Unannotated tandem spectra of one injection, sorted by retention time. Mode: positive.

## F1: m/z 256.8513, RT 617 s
81.065=18
99.041=7
102.093=100
103.092=5
123.114=26
143.097=15
202.114=17
227.136=33
245.138=38

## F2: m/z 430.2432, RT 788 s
56.048=8
62.062=4
81.066=6
84.078=17
87.040=13
99.046=15
102.088=19
115.038=16
123.111=22
159.062=29
216.122=100
242.128=4
242.226=6
243.245=3

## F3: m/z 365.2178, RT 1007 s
55.050=5
83.090=4
97.097=26
133.080=7
145.099=24
171.109=29
197.114=4
215.126=100
229.025=10
286.157=10

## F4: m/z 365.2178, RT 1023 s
55.052=16
85.068=3
97.099=9
99.040=8
109.103=35
125.093=35
133.087=7
135.089=6
155.105=7
215.128=100

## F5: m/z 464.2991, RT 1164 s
79.054=23
310.266=5
401.322=12
410.269=21
429.291=13
446.291=56
464.301=100

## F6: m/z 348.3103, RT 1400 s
55.054=8
69.073=22
74.058=32
77.038=9
86.058=9
122.083=6
155.121=5
227.202=18
300.288=23
348.310=100

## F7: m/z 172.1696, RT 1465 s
57.069=19
88.072=26
102.088=13
172.172=100

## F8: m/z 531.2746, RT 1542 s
69.030=11
91.050=4
107.083=4
111.041=4
119.086=100
133.062=13
135.082=8
151.069=8
171.117=4
236.127=4
263.133=3
415.240=3

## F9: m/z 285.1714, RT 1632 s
121.013=100
123.114=6
203.068=15
249.170=20

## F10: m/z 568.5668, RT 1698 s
57.068=30
67.052=3
71.083=22
81.067=2
85.098=16
88.072=10
97.103=6
102.091=27
149.146=5
255.236=2
256.259=3
283.267=57
283.774=2
283.956=2
284.297=100
286.318=3
302.297=5
311.296=93
312.325=62
313.333=4
330.342=14
340.355=3
568.564=44

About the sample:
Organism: Vibrio cholerae
MS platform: 6530A Q-TOF LC/MS
Preparation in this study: Cells washed with PBS, extracted with methanol:acetonitrile:ethyl acetate (1:1:1) by sonication, resuspended in water:acetonitrile 80:20. Nano-LC C18 with Q-TOF 6530 in positive mode, data-dependent MS2.
This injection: strain: O1 El Tor A1552 smooth variant; medium: Lysogeny Broth
Project: Vibrio cholerae in planktonic and biofilm growth modes exposed to Ag nanoparticles
